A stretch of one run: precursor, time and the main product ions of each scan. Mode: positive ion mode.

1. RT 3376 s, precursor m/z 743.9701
pic 384.7940 / 24 | pic 412.7610 / 37 | pic 427.6760 / 22 | pic 454.7870 / 52 |
pic 469.8660 / 32 | pic 496.9260 / 65 | pic 511.8610 / 78 | pic 525.8950 / 17 |
pic 538.9741 / 100 | pic 620.8420 / 82

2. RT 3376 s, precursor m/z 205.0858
pic 88.1020 / 28 | pic 114.9860 / 29 | pic 118.8830 / 26 | pic 121.9651 / 26 |
pic 124.0540 / 30 | pic 148.9290 / 52 | pic 149.9921 / 90 | pic 160.0560 / 27 |
pic 177.9901 / 100 | pic 188.1131 / 42

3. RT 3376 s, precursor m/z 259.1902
pic 54.9150 / 58 | pic 56.9991 / 41 | pic 99.0720 / 53 | pic 101.0570 / 50 |
pic 123.0740 / 100 | pic 129.0160 / 64 | pic 146.8560 / 53 | pic 175.0270 / 64 |
pic 177.1090 / 46 | pic 231.0500 / 48

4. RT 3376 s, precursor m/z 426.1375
pic 101.0780 / 11 | pic 228.9491 / 36 | pic 268.2521 / 5 | pic 270.9601 / 32 |
pic 288.9750 / 6 | pic 349.0340 / 17 | pic 354.7780 / 5 | pic 355.8460 / 100 |
pic 370.0330 / 6 | pic 383.8300 / 27

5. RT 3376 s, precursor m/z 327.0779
pic 56.9770 / 11 | pic 73.0390 / 10 | pic 99.0460 / 20 | pic 221.1550 / 91 |
pic 225.0610 / 37 | pic 226.9411 / 7 | pic 233.9871 / 7 | pic 238.2771 / 9 |
pic 239.0490 / 100 | pic 250.9130 / 5

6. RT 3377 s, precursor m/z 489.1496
pic 105.0210 / 100 | pic 121.1050 / 13 | pic 122.9640 / 33 | pic 328.1721 / 14 |
pic 393.0081 / 16 | pic 411.1170 / 40 | pic 418.8091 / 38 | pic 419.1830 / 25 |
pic 457.2191 / 14 | pic 471.3320 / 13

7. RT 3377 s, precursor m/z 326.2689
pic 56.9330 / 15 | pic 58.9891 / 45 | pic 71.0100 / 15 | pic 81.0990 / 9 |
pic 83.0120 / 8 | pic 88.0090 / 12 | pic 88.8811 / 12 | pic 117.0980 / 9 |
pic 183.1540 / 19 | pic 241.9861 / 100

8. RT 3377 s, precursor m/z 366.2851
pic 57.0101 / 100 | pic 58.9451 / 30 | pic 70.9000 / 25 | pic 83.1091 / 16 |
pic 97.0650 / 21 | pic 101.0780 / 39 | pic 109.0600 / 19 | pic 115.1060 / 30 |
pic 149.1020 / 22 | pic 157.1301 / 35

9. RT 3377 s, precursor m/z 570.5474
pic 66.9301 / 65 | pic 69.0180 / 40 | pic 70.9650 / 100 | pic 80.9930 / 38 |
pic 94.9820 / 59 | pic 108.9980 / 61 | pic 137.1160 / 40 | pic 149.0411 / 46 |
pic 225.1990 / 89 | pic 272.3050 / 73

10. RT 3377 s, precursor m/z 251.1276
pic 57.0481 / 11 | pic 59.0271 / 100 | pic 94.9960 / 13 | pic 98.9560 / 25 |
pic 120.0041 / 7 | pic 148.9380 / 22 | pic 153.0441 / 7 | pic 177.1041 / 4 |
pic 195.0880 / 5 | pic 233.0831 / 11

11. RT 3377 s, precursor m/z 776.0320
pic 384.7541 / 59 | pic 426.7650 / 67 | pic 468.8231 / 61 | pic 510.9040 / 100 |
pic 514.6801 / 31 | pic 514.9821 / 33 | pic 542.9600 / 50 | pic 578.9440 / 43 |
pic 606.1360 / 42 | pic 716.0341 / 64

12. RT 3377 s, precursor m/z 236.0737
pic 57.0050 / 45 | pic 58.0290 / 12 | pic 76.9570 / 9 | pic 94.9451 / 45 |
pic 101.9550 / 6 | pic 104.0411 / 8 | pic 104.9540 / 9 | pic 140.8701 / 49 |
pic 180.1171 / 30 | pic 218.9641 / 100

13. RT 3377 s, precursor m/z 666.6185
pic 121.0850 / 5 | pic 135.0380 / 6 | pic 147.0860 / 14 | pic 243.0800 / 9 |
pic 369.3281 / 100 | pic 416.4290 / 4 | pic 473.8540 / 5 | pic 516.1010 / 4 |
pic 542.3930 / 5 | pic 542.8591 / 11

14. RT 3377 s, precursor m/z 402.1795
pic 99.0400 / 100 | pic 100.0441 / 36 | pic 221.0880 / 24 | pic 221.9400 / 22 |
pic 224.9980 / 50 | pic 226.0610 / 42 | pic 239.1630 / 28 | pic 240.0990 / 34 |
pic 296.1121 / 35 | pic 299.9570 / 21

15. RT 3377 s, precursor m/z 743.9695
pic 184.0470 / 24 | pic 415.0910 / 27 | pic 456.8820 / 32 | pic 471.6860 / 33 |
pic 498.8930 / 50 | pic 514.0891 / 43 | pic 527.9260 / 25 | pic 540.8980 / 100 |
pic 622.6461 / 34 | pic 623.0391 / 62

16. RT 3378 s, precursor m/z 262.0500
pic 56.9990 / 14 | pic 88.9291 / 10 | pic 98.9421 / 29 | pic 158.9750 / 46 |
pic 159.9130 / 34 | pic 169.9600 / 10 | pic 177.9471 / 100 | pic 216.1460 / 20 |
pic 217.9991 / 14 | pic 244.0951 / 15

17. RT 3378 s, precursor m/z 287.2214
pic 54.9330 / 32 | pic 56.9220 / 28 | pic 69.0790 / 67 | pic 81.0011 / 28 |
pic 98.9820 / 100 | pic 111.1350 / 66 | pic 122.9690 / 25 | pic 133.1321 / 30 |
pic 227.0560 / 43 | pic 269.1241 / 49

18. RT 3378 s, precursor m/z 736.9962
pic 384.7151 / 87 | pic 400.8820 / 45 | pic 426.7020 / 42 | pic 441.9651 / 28 |
pic 468.8290 / 57 | pic 510.9331 / 56 | pic 526.1680 / 54 | pic 552.9360 / 100 |
pic 584.8721 / 40 | pic 658.9860 / 55

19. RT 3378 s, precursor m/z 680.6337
pic 369.2681 / 30 | pic 387.8921 / 21 | pic 431.0611 / 39 | pic 495.1451 / 66 |
pic 515.0080 / 41 | pic 551.4011 / 100 | pic 557.1770 / 34 | pic 607.3931 / 98 |
pic 617.0211 / 34 | pic 662.5770 / 42

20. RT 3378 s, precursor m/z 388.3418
pic 70.9970 / 20 | pic 72.9170 / 9 | pic 101.0570 / 32 | pic 111.0881 / 67 |
pic 128.9260 / 100 | pic 147.0551 / 50 | pic 226.1110 / 10 | pic 227.0330 / 9 |
pic 284.9830 / 9 | pic 355.1430 / 15

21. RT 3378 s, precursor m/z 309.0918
pic 56.9240 / 12 | pic 59.0061 / 100 | pic 83.1130 / 6 | pic 85.0031 / 3 |
pic 95.0930 / 4 | pic 117.0010 / 5 | pic 121.0460 / 3 | pic 123.0441 / 39 |
pic 151.0340 / 3 | pic 213.0720 / 7

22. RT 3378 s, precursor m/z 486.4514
pic 59.9971 / 100 | pic 88.1100 / 15 | pic 102.0481 / 27 | pic 133.1200 / 24 |
pic 202.2080 / 21 | pic 358.8791 / 28 | pic 360.9100 / 20 | pic 376.7580 / 18 |
pic 402.6920 / 39 | pic 422.9561 / 21

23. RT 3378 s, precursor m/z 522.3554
pic 72.9880 / 7 | pic 88.1211 / 5 | pic 184.0060 / 100 | pic 299.2701 / 5 |
pic 339.2510 / 9 | pic 376.1220 / 5 | pic 419.0050 / 7 | pic 462.2331 / 6 |
pic 503.9760 / 5 | pic 504.2990 / 17

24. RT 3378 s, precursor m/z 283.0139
pic 54.8921 / 10 | pic 88.0760 / 36 | pic 142.0780 / 100

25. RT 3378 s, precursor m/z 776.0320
pic 386.6801 / 37 | pic 428.8240 / 37 | pic 470.8330 / 25 | pic 485.7930 / 37 |
pic 512.9720 / 100 | pic 516.8420 / 34 | pic 544.8880 / 45 | pic 580.9960 / 32 |
pic 594.0170 / 25 | pic 717.9310 / 47

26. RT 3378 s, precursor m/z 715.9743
pic 384.7870 / 100 | pic 426.8450 / 91 | pic 441.8160 / 45 | pic 468.8441 / 91 |
pic 483.8180 / 43 | pic 510.9110 / 84 | pic 514.8680 / 48 | pic 542.9380 / 45 |
pic 578.9431 / 69 | pic 605.9120 / 47

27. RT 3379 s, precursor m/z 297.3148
pic 54.9600 / 39 | pic 57.0020 / 27 | pic 69.0291 / 20 | pic 73.0660 / 19 |
pic 81.0640 / 20 | pic 91.0640 / 25 | pic 225.0051 / 37 | pic 226.0160 / 23 |
pic 227.0120 / 100 | pic 229.0170 / 17

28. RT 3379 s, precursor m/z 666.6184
pic 83.0340 / 15 | pic 95.0960 / 19 | pic 102.0980 / 26 | pic 123.0200 / 19 |
pic 134.9841 / 23 | pic 161.0981 / 23 | pic 369.4380 / 100 | pic 371.2870 / 35 |
pic 518.0090 / 19 | pic 543.7200 / 16

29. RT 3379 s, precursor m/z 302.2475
pic 54.9041 / 9 | pic 57.0320 / 7 | pic 81.0580 / 5 | pic 93.0471 / 4 |
pic 95.0471 / 4 | pic 99.0021 / 100 | pic 102.0750 / 5 | pic 141.1040 / 6 |
pic 212.8011 / 8 | pic 213.1720 / 11

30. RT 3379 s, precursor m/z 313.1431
pic 55.0110 / 53 | pic 57.0050 / 39 | pic 71.0360 / 39 | pic 91.0590 / 52 |
pic 97.0360 / 31 | pic 121.0650 / 59 | pic 139.0701 / 100 | pic 148.9740 / 44 |
pic 203.0830 / 90 | pic 226.1370 / 61

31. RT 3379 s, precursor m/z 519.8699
pic 148.9740 / 18 | pic 184.0701 / 22 | pic 298.9510 / 42 | pic 300.0040 / 46 |
pic 360.2980 / 19 | pic 435.5280 / 21 | pic 477.6560 / 100 | pic 478.1680 / 60 |
pic 493.9861 / 17 | pic 495.7180 / 73

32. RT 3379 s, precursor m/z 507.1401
pic 123.0771 / 100 | pic 124.0910 / 37 | pic 183.9410 / 11 | pic 367.8661 / 14 |
pic 381.6720 / 45 | pic 382.0021 / 53 | pic 396.1620 / 13 | pic 411.9530 / 12 |
pic 423.7170 / 34 | pic 480.2540 / 11

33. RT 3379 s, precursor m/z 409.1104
pic 57.0430 / 7 | pic 68.9650 / 5 | pic 101.1000 / 12 | pic 211.1950 / 7 |
pic 229.0020 / 100 | pic 231.0310 / 6 | pic 270.9231 / 69 | pic 352.7860 / 15 |
pic 354.7320 / 5 | pic 355.1270 / 8

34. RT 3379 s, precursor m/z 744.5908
pic 184.0181 / 100 | pic 454.8751 / 6 | pic 455.6781 / 7 | pic 497.8000 / 7 |
pic 498.1180 / 7 | pic 539.8560 / 13 | pic 540.2560 / 7 | pic 579.9510 / 7 |
pic 603.6000 / 11 | pic 621.8521 / 19

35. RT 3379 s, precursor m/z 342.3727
pic 54.9460 / 27 | pic 56.9551 / 71 | pic 71.0721 / 39 | pic 72.8901 / 47 |
pic 73.9671 / 18 | pic 83.0560 / 14 | pic 91.0181 / 31 | pic 98.9900 / 100 |
pic 100.0110 / 45 | pic 286.3250 / 17

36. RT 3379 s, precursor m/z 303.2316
pic 56.9560 / 69 | pic 71.0300 / 37 | pic 99.0540 / 100 | pic 99.9371 / 80 |
pic 109.0910 / 48 | pic 121.0260 / 40 | pic 135.1030 / 48 | pic 147.0920 / 34 |
pic 214.0220 / 31 | pic 285.1650 / 62

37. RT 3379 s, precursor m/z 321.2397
pic 56.9481 / 23 | pic 68.9680 / 28 | pic 81.0430 / 22 | pic 83.0290 / 32 |
pic 94.9440 / 28 | pic 97.0620 / 33 | pic 98.9600 / 100 | pic 121.0051 / 21 |
pic 149.1040 / 20 | pic 303.2141 / 31

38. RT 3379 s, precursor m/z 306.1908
pic 55.0560 / 9 | pic 56.9781 / 8 | pic 73.0141 / 14 | pic 89.0501 / 6 |
pic 99.0500 / 100 | pic 100.9080 / 4 | pic 113.1521 / 7 | pic 163.8021 / 6 |
pic 212.9780 / 5 | pic 227.8950 / 7

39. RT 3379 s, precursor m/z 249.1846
pic 57.0081 / 100 | pic 58.9230 / 39 | pic 80.9880 / 69 | pic 112.0521 / 32 |
pic 162.1321 / 53 | pic 176.2080 / 30 | pic 190.0240 / 37 | pic 194.0270 / 43 |
pic 231.8820 / 75 | pic 232.2140 / 90

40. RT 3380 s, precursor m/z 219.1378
pic 54.9260 / 16 | pic 83.0751 / 14 | pic 100.0950 / 100 | pic 101.0831 / 19 |
pic 110.9670 / 33 | pic 111.9530 / 37 | pic 129.9570 / 16 | pic 155.0300 / 15 |
pic 155.9600 / 53 | pic 174.1051 / 27

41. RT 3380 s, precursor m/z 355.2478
pic 56.9441 / 17 | pic 72.9751 / 71 | pic 83.0340 / 5 | pic 91.0001 / 62 |
pic 221.1810 / 6 | pic 249.1540 / 13 | pic 267.2820 / 10 | pic 268.9410 / 14 |
pic 277.2440 / 5 | pic 284.9531 / 100

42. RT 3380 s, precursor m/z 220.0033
pic 76.9520 / 14 | pic 77.9971 / 18 | pic 95.0540 / 100 | pic 96.0110 / 98 |
pic 105.0200 / 14 | pic 106.0210 / 19 | pic 140.9671 / 29 | pic 141.9280 / 38 |
pic 158.9250 / 12 | pic 177.9640 / 34

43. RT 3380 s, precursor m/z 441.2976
pic 54.9710 / 3 | pic 80.9900 / 5 | pic 99.0260 / 100 | pic 135.1580 / 3 |
pic 158.9830 / 6 | pic 265.1550 / 6 | pic 315.1350 / 8 | pic 352.0951 / 39 |
pic 381.2570 / 5 | pic 423.2100 / 4

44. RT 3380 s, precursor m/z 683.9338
pic 225.0850 / 18 | pic 239.0851 / 27 | pic 299.0390 / 19 | pic 355.0461 / 52 |
pic 359.0010 / 100 | pic 429.0591 / 79 | pic 517.7300 / 33 | pic 531.8280 / 21 |
pic 551.9400 / 40 | pic 619.9210 / 33

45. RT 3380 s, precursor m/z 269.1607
pic 54.9520 / 30 | pic 56.9491 / 10 | pic 68.9950 / 8 | pic 83.0760 / 6 |
pic 95.1010 / 8 | pic 97.1090 / 6 | pic 99.0760 / 100 | pic 125.0960 / 8 |
pic 153.0530 / 5

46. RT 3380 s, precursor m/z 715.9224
pic 356.7520 / 21 | pic 384.7940 / 60 | pic 426.8140 / 91 | pic 468.8760 / 69 |
pic 510.8940 / 100 | pic 514.8000 / 37 | pic 542.9700 / 26 | pic 578.9301 / 51 |
pic 592.1080 / 29 | pic 605.9610 / 35

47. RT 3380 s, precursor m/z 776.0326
pic 386.7171 / 23 | pic 388.0090 / 34 | pic 471.8580 / 45 | pic 487.0120 / 34 |
pic 513.1210 / 23 | pic 513.9480 / 100 | pic 545.4750 / 26 | pic 581.7390 / 35 |
pic 609.1401 / 29 | pic 719.0560 / 49

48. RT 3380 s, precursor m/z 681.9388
pic 224.8951 / 49 | pic 312.3360 / 34 | pic 465.9960 / 72 | pic 473.6981 / 52 |
pic 489.8981 / 35 | pic 515.8281 / 100 | pic 516.2790 / 28 | pic 530.9380 / 32 |
pic 550.1300 / 26 | pic 617.9410 / 32

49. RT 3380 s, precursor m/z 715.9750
pic 428.6780 / 70 | pic 470.8720 / 97 | pic 484.7990 / 95 | pic 485.8100 / 78 |
pic 512.8651 / 85 | pic 533.8550 / 61 | pic 565.8420 / 55 | pic 567.0101 / 52 |
pic 580.8640 / 100 | pic 608.0641 / 67

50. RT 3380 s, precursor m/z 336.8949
pic 80.9480 / 35 | pic 84.0460 / 28 | pic 175.2260 / 33 | pic 202.1081 / 49 |
pic 219.0831 / 25 | pic 220.9910 / 32 | pic 249.2241 / 53 | pic 277.1830 / 49 |
pic 308.8260 / 100 | pic 320.1340 / 25

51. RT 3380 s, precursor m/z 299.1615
pic 54.9850 / 22 | pic 56.9730 / 54 | pic 71.0351 / 20 | pic 81.0830 / 18 |
pic 83.0631 / 28 | pic 95.0540 / 21 | pic 121.1091 / 22 | pic 253.1281 / 18 |
pic 257.0760 / 20 | pic 281.0551 / 100

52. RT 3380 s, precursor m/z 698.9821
pic 166.9871 / 29 | pic 221.1400 / 23 | pic 226.0190 / 19 | pic 227.1140 / 16 |
pic 239.0610 / 17 | pic 239.9871 / 20 | pic 241.1561 / 19 | pic 296.0870 / 20 |
pic 534.9360 / 37 | pic 636.9951 / 100

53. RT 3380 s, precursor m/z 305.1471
pic 56.9810 / 27 | pic 69.0451 / 22 | pic 80.9960 / 20 | pic 111.0680 / 51 |
pic 123.0840 / 24 | pic 164.0851 / 100 | pic 191.0240 / 22 | pic 245.2460 / 22 |
pic 249.0921 / 23 | pic 259.1760 / 36

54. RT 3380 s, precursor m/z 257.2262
pic 54.9970 / 34 | pic 56.8910 / 100 | pic 71.1030 / 41 | pic 80.9950 / 24 |
pic 88.9681 / 32 | pic 95.1021 / 34 | pic 105.0930 / 25 | pic 109.0170 / 28 |
pic 183.0570 / 48 | pic 211.1430 / 23

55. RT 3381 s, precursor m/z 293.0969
pic 56.9251 / 15 | pic 95.0580 / 10 | pic 96.9930 / 9 | pic 101.1011 / 97 |
pic 111.1480 / 9 | pic 123.0350 / 100 | pic 149.0980 / 18 | pic 197.0170 / 9 |
pic 236.9570 / 9 | pic 275.2261 / 9

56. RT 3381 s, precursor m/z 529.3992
pic 85.0130 / 3 | pic 86.0831 / 4 | pic 102.1340 / 13 | pic 103.0540 / 4 |
pic 104.1320 / 66 | pic 184.0900 / 100 | pic 511.4991 / 16

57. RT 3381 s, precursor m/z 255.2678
pic 54.9500 / 34 | pic 56.9791 / 100 | pic 69.0871 / 50 | pic 70.9760 / 26 |
pic 81.0790 / 24 | pic 84.9841 / 30 | pic 95.1150 / 41 | pic 97.1131 / 30 |
pic 114.0281 / 19 | pic 199.1970 / 23

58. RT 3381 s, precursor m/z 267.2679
pic 56.9481 / 100 | pic 68.9960 / 26 | pic 97.0840 / 32 | pic 98.9570 / 40 |
pic 109.1461 / 30 | pic 123.0640 / 26 | pic 146.9761 / 23 | pic 151.1340 / 24 |
pic 221.1691 / 17 | pic 249.1470 / 17

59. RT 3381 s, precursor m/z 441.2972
pic 99.1060 / 100 | pic 100.0440 / 26 | pic 102.0470 / 15 | pic 123.0830 / 13 |
pic 153.0631 / 10 | pic 175.2201 / 15 | pic 184.0170 / 13 | pic 316.1750 / 10 |
pic 353.0400 / 25 | pic 382.1820 / 12

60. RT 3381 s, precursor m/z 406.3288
pic 56.9080 / 15 | pic 149.9920 / 8 | pic 179.1010 / 13 | pic 201.9800 / 9 |
pic 227.0771 / 16 | pic 252.0631 / 8 | pic 284.8290 / 8 | pic 299.0421 / 12 |
pic 360.3160 / 100 | pic 388.3300 / 10

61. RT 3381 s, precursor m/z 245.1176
pic 54.9980 / 29 | pic 83.0260 / 22 | pic 84.0720 / 19 | pic 94.9950 / 18 |
pic 99.0080 / 37 | pic 119.0601 / 26 | pic 163.0040 / 23 | pic 186.0470 / 18 |
pic 203.0581 / 20 | pic 245.1210 / 100

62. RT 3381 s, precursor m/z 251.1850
pic 57.0351 / 50 | pic 58.9520 / 73 | pic 59.9461 / 22 | pic 100.9970 / 21 |
pic 149.0550 / 19 | pic 150.0571 / 18 | pic 196.2050 / 36 | pic 224.0270 / 25 |
pic 234.1300 / 32 | pic 235.1040 / 100

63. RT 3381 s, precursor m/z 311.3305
pic 57.0260 / 12 | pic 69.0760 / 6 | pic 71.0770 / 5 | pic 73.0201 / 20 |
pic 83.0390 / 7 | pic 91.0620 / 18 | pic 221.0240 / 84 | pic 225.0630 / 40 |
pic 238.2400 / 7 | pic 239.0101 / 100

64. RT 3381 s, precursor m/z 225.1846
pic 54.9090 / 100 | pic 56.9821 / 7 | pic 69.0630 / 5 | pic 79.0061 / 11 |
pic 80.9960 / 30 | pic 95.0370 / 3 | pic 96.9970 / 3 | pic 104.9321 / 53 |
pic 147.0280 / 8 | pic 208.9590 / 4

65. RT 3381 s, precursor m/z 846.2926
pic 90.9201 / 29 | pic 167.0370 / 57 | pic 221.1371 / 100 | pic 225.0281 / 45 |
pic 238.7860 / 47 | pic 239.1380 / 87 | pic 295.0741 / 67 | pic 298.7310 / 39 |
pic 299.1340 / 79 | pic 768.0050 / 28

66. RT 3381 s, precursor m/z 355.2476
pic 56.9520 / 27 | pic 72.9901 / 71 | pic 74.0331 / 16 | pic 91.0500 / 57 |
pic 92.0960 / 21 | pic 249.2230 / 15 | pic 269.7470 / 10 | pic 270.0870 / 14 |
pic 284.9250 / 41 | pic 285.9680 / 100

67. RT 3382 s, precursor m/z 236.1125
pic 57.9411 / 11 | pic 95.0640 / 43 | pic 102.0860 / 7 | pic 105.0670 / 8 |
pic 140.9381 / 36 | pic 158.9970 / 9 | pic 179.1210 / 19 | pic 180.0470 / 38 |
pic 208.0851 / 7 | pic 219.0251 / 100

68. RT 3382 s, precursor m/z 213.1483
pic 54.9350 / 60 | pic 56.9580 / 60 | pic 68.9600 / 100 | pic 81.0080 / 24 |
pic 83.0470 / 24 | pic 96.9660 / 24 | pic 98.9641 / 54 | pic 111.0481 / 20 |
pic 126.0680 / 26 | pic 141.0610 / 41

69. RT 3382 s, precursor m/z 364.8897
pic 202.2410 / 20 | pic 218.7560 / 15 | pic 234.8371 / 16 | pic 241.9940 / 15 |
pic 281.0350 / 24 | pic 290.8231 / 19 | pic 308.8040 / 100 | pic 336.8231 / 73 |
pic 347.2550 / 15 | pic 354.7191 / 15

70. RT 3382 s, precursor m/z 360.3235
pic 57.0380 / 31 | pic 81.0750 / 30 | pic 97.0571 / 37 | pic 98.8760 / 38 |
pic 128.9901 / 100 | pic 163.0570 / 33 | pic 164.0121 / 41 | pic 185.0870 / 35 |
pic 301.1530 / 68 | pic 343.1750 / 72

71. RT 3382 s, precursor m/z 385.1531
pic 90.9700 / 33 | pic 221.0080 / 28 | pic 223.1580 / 27 | pic 225.0150 / 86 |
pic 227.0740 / 100 | pic 241.0320 / 40 | pic 283.1250 / 23 | pic 298.9441 / 33 |
pic 301.1990 / 35 | pic 358.9540 / 26

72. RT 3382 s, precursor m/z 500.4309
pic 56.0060 / 4 | pic 58.9120 / 6 | pic 73.9670 / 100 | pic 102.0880 / 4 |
pic 184.9790 / 3 | pic 202.2171 / 4 | pic 203.1300 / 17 | pic 315.3631 / 5 |
pic 444.5431 / 4

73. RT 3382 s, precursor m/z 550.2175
pic 221.1100 / 9 | pic 222.0480 / 10 | pic 239.1340 / 15 | pic 240.2171 / 12 |
pic 241.0170 / 11 | pic 357.0291 / 10 | pic 384.7680 / 100 | pic 426.9740 / 32 |
pic 468.8470 / 34 | pic 510.9500 / 14

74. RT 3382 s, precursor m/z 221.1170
pic 57.0510 / 8 | pic 72.9700 / 100 | pic 73.9430 / 48 | pic 86.9900 / 5 |
pic 91.0090 / 88 | pic 91.9841 / 53 | pic 95.9881 / 7 | pic 137.9990 / 10 |
pic 162.1491 / 8 | pic 180.1011 / 10

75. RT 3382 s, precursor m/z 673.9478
pic 353.8681 / 24 | pic 381.8141 / 77 | pic 423.8310 / 30 | pic 465.2160 / 16 |
pic 465.8470 / 58 | pic 507.7191 / 26 | pic 509.9750 / 16 | pic 522.7180 / 25 |
pic 523.0771 / 20 | pic 550.0200 / 100

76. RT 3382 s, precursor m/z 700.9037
pic 149.9321 / 18 | pic 224.9340 / 28 | pic 240.0860 / 18 | pic 240.9831 / 21 |
pic 295.0260 / 34 | pic 297.2390 / 22 | pic 298.1331 / 24 | pic 301.1200 / 27 |
pic 534.8910 / 71 | pic 636.9821 / 100

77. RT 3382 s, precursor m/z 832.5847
pic 86.0970 / 16 | pic 146.9421 / 19 | pic 184.1161 / 63 | pic 221.0010 / 13 |
pic 225.0101 / 11 | pic 239.1600 / 11 | pic 298.8770 / 23 | pic 354.9091 / 58 |
pic 649.5341 / 100 | pic 773.5850 / 52

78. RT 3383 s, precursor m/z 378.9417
pic 231.9331 / 48 | pic 232.2861 / 68 | pic 250.0520 / 52 | pic 290.7600 / 53 |
pic 308.7600 / 100 | pic 309.1440 / 77 | pic 319.0041 / 91 | pic 336.6780 / 63 |
pic 337.1121 / 77 | pic 350.9720 / 48

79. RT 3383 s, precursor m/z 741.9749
pic 425.7680 / 26 | pic 452.7350 / 47 | pic 467.7531 / 43 | pic 481.8390 / 22 |
pic 494.9471 / 76 | pic 509.9720 / 91 | pic 523.9870 / 29 | pic 536.9640 / 75 |
pic 576.8561 / 21 | pic 618.8690 / 100

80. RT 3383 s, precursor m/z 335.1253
pic 81.0581 / 27 | pic 85.0870 / 41 | pic 120.9800 / 52 | pic 123.1080 / 34 |
pic 149.0011 / 100 | pic 202.0600 / 40 | pic 203.0511 / 29 | pic 240.9021 / 25 |
pic 285.9241 / 21 | pic 288.9610 / 21

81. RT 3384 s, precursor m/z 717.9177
pic 358.9850 / 38 | pic 386.8690 / 39 | pic 428.7900 / 91 | pic 470.7210 / 66 |
pic 512.0291 / 43 | pic 512.9460 / 100 | pic 516.8750 / 45 | pic 523.8251 / 49 |
pic 580.9020 / 42 | pic 607.9590 / 40

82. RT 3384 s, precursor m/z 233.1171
pic 54.9660 / 32 | pic 57.0430 / 100 | pic 59.0161 / 39 | pic 95.0640 / 29 |
pic 105.0471 / 38 | pic 107.0790 / 34 | pic 121.1410 / 32 | pic 145.0600 / 34 |
pic 187.1770 / 29 | pic 215.0520 / 59

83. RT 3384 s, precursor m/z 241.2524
pic 55.0020 / 41 | pic 56.9781 / 51 | pic 68.9660 / 30 | pic 71.0380 / 31 |
pic 83.0110 / 50 | pic 95.0540 / 30 | pic 97.0360 / 43 | pic 105.0470 / 31 |
pic 121.1030 / 38 | pic 223.1150 / 100

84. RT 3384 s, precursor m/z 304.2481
pic 54.9350 / 6 | pic 56.9630 / 6 | pic 69.0220 / 49 | pic 81.0660 / 8 |
pic 99.0210 / 21 | pic 111.1450 / 100 | pic 113.1120 / 27 | pic 143.0710 / 6 |
pic 199.0900 / 10 | pic 258.0680 / 9

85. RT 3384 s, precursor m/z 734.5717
pic 86.1210 / 4 | pic 184.0410 / 100 | pic 184.8890 / 11 | pic 537.3210 / 4

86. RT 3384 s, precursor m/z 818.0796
pic 184.0790 / 46 | pic 356.7640 / 16 | pic 384.6940 / 22 | pic 426.8680 / 20 |
pic 442.9641 / 18 | pic 468.9120 / 40 | pic 510.8981 / 20 | pic 511.8881 / 14 |
pic 523.8311 / 15 | pic 553.0150 / 100

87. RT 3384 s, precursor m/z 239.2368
pic 44.9281 / 29 | pic 57.0700 / 16 | pic 73.0230 / 46 | pic 88.9821 / 16 |
pic 90.9640 / 61 | pic 105.0400 / 32 | pic 109.0070 / 14 | pic 119.0881 / 11 |
pic 123.1030 / 14 | pic 221.1270 / 100

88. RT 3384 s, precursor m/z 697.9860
pic 149.0181 / 30 | pic 221.0370 / 72 | pic 225.0980 / 74 | pic 238.9841 / 100 |
pic 295.1210 / 56 | pic 298.8631 / 38 | pic 299.1971 / 35 | pic 369.0991 / 47 |
pic 555.9980 / 24 | pic 634.0540 / 35

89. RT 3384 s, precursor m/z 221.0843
pic 57.0561 / 5 | pic 72.9760 / 21 | pic 74.9520 / 8 | pic 91.1070 / 22 |
pic 93.0350 / 9 | pic 109.1150 / 4 | pic 121.1190 / 6 | pic 148.9691 / 100 |
pic 177.1021 / 8 | pic 209.1010 / 10

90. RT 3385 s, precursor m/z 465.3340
pic 91.0601 / 38 | pic 202.1660 / 23 | pic 329.0511 / 38 | pic 329.3560 / 31 |
pic 343.8700 / 20 | pic 361.0370 / 67 | pic 362.0341 / 100 | pic 405.1161 / 23 |
pic 431.8970 / 30 | pic 432.2010 / 39

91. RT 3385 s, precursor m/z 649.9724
pic 381.7410 / 19 | pic 395.9960 / 11 | pic 399.7801 / 12 | pic 457.1880 / 13 |
pic 465.6820 / 30 | pic 469.7780 / 12 | pic 507.6500 / 11 | pic 507.9920 / 12 |
pic 522.6780 / 11 | pic 549.9640 / 100

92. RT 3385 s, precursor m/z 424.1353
pic 89.1080 / 5 | pic 98.9491 / 100 | pic 142.0540 / 5 | pic 202.1141 / 6 |
pic 239.0850 / 7 | pic 351.9821 / 12 | pic 353.6891 / 30 | pic 354.3680 / 6 |
pic 382.0900 / 10 | pic 397.6841 / 7

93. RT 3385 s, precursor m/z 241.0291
pic 54.8940 / 77 | pic 56.9550 / 100 | pic 69.0790 / 74 | pic 71.0230 / 51 |
pic 105.0841 / 57 | pic 109.0801 / 49 | pic 111.0220 / 46 | pic 184.1380 / 56 |
pic 199.0961 / 71 | pic 223.1890 / 45

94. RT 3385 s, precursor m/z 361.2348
pic 57.0281 / 32 | pic 68.9841 / 31 | pic 99.0340 / 40 | pic 129.0270 / 100 |
pic 164.2071 / 49 | pic 185.1730 / 78 | pic 202.0821 / 36 | pic 301.2231 / 77 |
pic 308.9120 / 41 | pic 343.3100 / 49

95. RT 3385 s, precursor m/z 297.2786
pic 54.9771 / 30 | pic 68.9390 / 13 | pic 71.0370 / 13 | pic 73.0100 / 22 |
pic 91.0270 / 22 | pic 225.0830 / 39 | pic 226.0480 / 22 | pic 227.0350 / 100 |
pic 228.9391 / 17 | pic 281.0240 / 15

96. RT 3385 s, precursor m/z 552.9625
pic 239.1250 / 8 | pic 240.0430 / 10 | pic 241.0480 / 8 | pic 242.0520 / 7 |
pic 356.8120 / 31 | pic 384.7961 / 100 | pic 398.8190 / 8 | pic 426.7880 / 70 |
pic 468.9540 / 48 | pic 510.8990 / 17

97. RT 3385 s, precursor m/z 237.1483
pic 56.9870 / 18 | pic 58.8900 / 30 | pic 69.0240 / 12 | pic 95.1120 / 23 |
pic 109.0410 / 13 | pic 121.1331 / 20 | pic 123.0520 / 14 | pic 148.9941 / 16 |
pic 181.1570 / 22 | pic 237.1500 / 100

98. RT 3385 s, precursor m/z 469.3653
pic 123.1101 / 11 | pic 129.1580 / 5 | pic 325.8381 / 8 | pic 371.8841 / 11 |
pic 397.9701 / 8 | pic 399.3760 / 11 | pic 409.1681 / 6 | pic 426.8701 / 5 |
pic 452.0701 / 6 | pic 469.3720 / 100

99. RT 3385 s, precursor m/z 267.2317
pic 56.9781 / 100 | pic 71.0760 / 27 | pic 94.9420 / 22 | pic 97.1331 / 44 |
pic 99.0310 / 28 | pic 109.0181 / 39 | pic 122.9911 / 36 | pic 149.0320 / 23 |
pic 151.0810 / 21 | pic 248.9990 / 25

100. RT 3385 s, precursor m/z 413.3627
pic 56.9480 / 11 | pic 70.9820 / 19 | pic 81.0220 / 12 | pic 84.9301 / 12 |
pic 87.0610 / 12 | pic 101.0690 / 14 | pic 129.0111 / 17 | pic 171.0170 / 24 |
pic 189.0180 / 31 | pic 301.1370 / 100

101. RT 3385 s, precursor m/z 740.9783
pic 107.8860 / 36 | pic 184.0000 / 100 | pic 184.8810 / 43 | pic 409.6811 / 70 |
pic 451.4450 / 33 | pic 466.9181 / 46 | pic 508.7000 / 36 | pic 535.8330 / 98 |
pic 604.8970 / 28 | pic 618.0180 / 68

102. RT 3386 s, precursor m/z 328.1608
pic 56.9631 / 8 | pic 69.0290 / 4 | pic 84.9930 / 3 | pic 91.0630 / 9 |
pic 99.0120 / 11 | pic 111.0820 / 6 | pic 221.0760 / 83 | pic 225.0560 / 31 |
pic 226.8841 / 6 | pic 239.0020 / 100

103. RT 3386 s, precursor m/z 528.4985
pic 58.9400 / 3 | pic 85.0750 / 10 | pic 89.0931 / 5 | pic 101.1390 / 4 |
pic 102.1301 / 100 | pic 104.0570 / 11 | pic 183.9870 / 10 | pic 309.2560 / 3 |
pic 374.8480 / 5 | pic 445.0901 / 6

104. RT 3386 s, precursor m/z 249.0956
pic 56.9460 / 56 | pic 58.9901 / 18 | pic 118.0670 / 27 | pic 123.1330 / 17 |
pic 133.0320 / 20 | pic 136.9640 / 16 | pic 149.0950 / 25 | pic 161.0980 / 100 |
pic 163.1211 / 17 | pic 193.0630 / 67

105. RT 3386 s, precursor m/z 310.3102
pic 57.0230 / 25 | pic 58.8930 / 70 | pic 69.0380 / 14 | pic 71.0810 / 9 |
pic 83.1020 / 19 | pic 95.1050 / 18 | pic 97.0651 / 22 | pic 101.0790 / 100 |
pic 123.0371 / 15 | pic 249.7551 / 10

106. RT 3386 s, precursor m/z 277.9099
pic 56.9590 / 20 | pic 59.9440 / 22 | pic 90.8641 / 100 | pic 158.0990 / 12 |
pic 166.0350 / 15 | pic 205.1071 / 13 | pic 218.1130 / 18 | pic 221.8930 / 24 |
pic 236.0251 / 26 | pic 261.1040 / 19

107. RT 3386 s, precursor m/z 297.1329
pic 54.9271 / 25 | pic 57.0010 / 20 | pic 69.0730 / 17 | pic 72.9950 / 25 |
pic 81.0711 / 14 | pic 83.0321 / 13 | pic 91.0680 / 22 | pic 224.9641 / 33 |
pic 227.0190 / 100 | pic 228.9301 / 18

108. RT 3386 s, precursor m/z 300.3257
pic 56.9961 / 100 | pic 71.0270 / 42 | pic 82.9810 / 36 | pic 85.0430 / 35 |
pic 85.9541 / 29 | pic 125.1050 / 31 | pic 204.1640 / 24 | pic 281.9390 / 26 |
pic 282.2680 / 35 | pic 284.0500 / 65

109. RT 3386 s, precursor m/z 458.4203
pic 70.9350 / 42 | pic 88.0460 / 37 | pic 108.9380 / 46 | pic 123.0630 / 37 |
pic 127.1490 / 100 | pic 153.1180 / 50 | pic 175.1590 / 35 | pic 203.1330 / 84 |
pic 285.0960 / 36 | pic 308.3750 / 91

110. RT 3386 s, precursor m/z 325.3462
pic 57.0521 / 100 | pic 69.0561 / 23 | pic 71.0241 / 42 | pic 85.0050 / 27 |
pic 97.0851 / 42 | pic 107.1330 / 17 | pic 109.1270 / 17 | pic 110.9531 / 25 |
pic 265.3011 / 21 | pic 283.0911 / 20

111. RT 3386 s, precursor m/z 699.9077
pic 149.0800 / 24 | pic 221.1050 / 35 | pic 224.9200 / 43 | pic 238.8270 / 27 |
pic 239.1490 / 44 | pic 240.0770 / 30 | pic 297.0140 / 26 | pic 301.0070 / 34 |
pic 533.7540 / 41 | pic 635.9970 / 100

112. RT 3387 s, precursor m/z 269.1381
pic 54.9781 / 34 | pic 56.9230 / 41 | pic 71.0571 / 15 | pic 82.9740 / 9 |
pic 88.0721 / 12 | pic 99.1001 / 100 | pic 99.9980 / 51 | pic 134.0320 / 13 |
pic 158.0930 / 19 | pic 200.1251 / 10

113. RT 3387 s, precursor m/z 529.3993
pic 57.0301 / 8 | pic 103.0180 / 8 | pic 105.1250 / 21 | pic 184.0011 / 100 |
pic 185.0701 / 32 | pic 277.0021 / 7 | pic 369.2930 / 36 | pic 446.1330 / 7 |
pic 512.0830 / 7 | pic 512.4380 / 17

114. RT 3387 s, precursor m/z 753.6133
pic 86.1230 / 3 | pic 183.9771 / 100 | pic 185.0050 / 27 | pic 186.0710 / 11

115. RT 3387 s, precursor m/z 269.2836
pic 56.9390 / 11 | pic 69.0191 / 6 | pic 80.9990 / 6 | pic 83.0400 / 8 |
pic 85.0320 / 5 | pic 95.0510 / 10 | pic 97.0770 / 7 | pic 99.0630 / 100 |
pic 125.0480 / 6 | pic 153.0230 / 6

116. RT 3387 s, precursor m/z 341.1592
pic 54.9350 / 11 | pic 56.9820 / 16 | pic 58.0191 / 8 | pic 73.0800 / 94 |
pic 83.0270 / 8 | pic 91.0640 / 80 | pic 99.0640 / 100 | pic 123.0761 / 8 |
pic 299.1510 / 7 | pic 325.0640 / 36

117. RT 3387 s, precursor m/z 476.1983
pic 102.0241 / 39 | pic 123.0910 / 50 | pic 142.0721 / 60 | pic 202.1120 / 100 |
pic 227.0851 / 42 | pic 284.1180 / 44 | pic 284.6960 / 72 | pic 285.2060 / 35 |
pic 335.0930 / 41 | pic 372.0700 / 47

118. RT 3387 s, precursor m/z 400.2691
pic 57.0000 / 60 | pic 71.1010 / 75 | pic 87.9920 / 70 | pic 101.0870 / 45 |
pic 111.0331 / 56 | pic 147.0490 / 55 | pic 198.9721 / 49 | pic 249.0200 / 100 |
pic 267.1330 / 97 | pic 277.1581 / 64

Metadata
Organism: Homo sapiens
Instrument: Orbitrap Eclipse
Material: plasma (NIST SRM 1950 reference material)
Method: MS/MS in quadrupole linear ion trap
Data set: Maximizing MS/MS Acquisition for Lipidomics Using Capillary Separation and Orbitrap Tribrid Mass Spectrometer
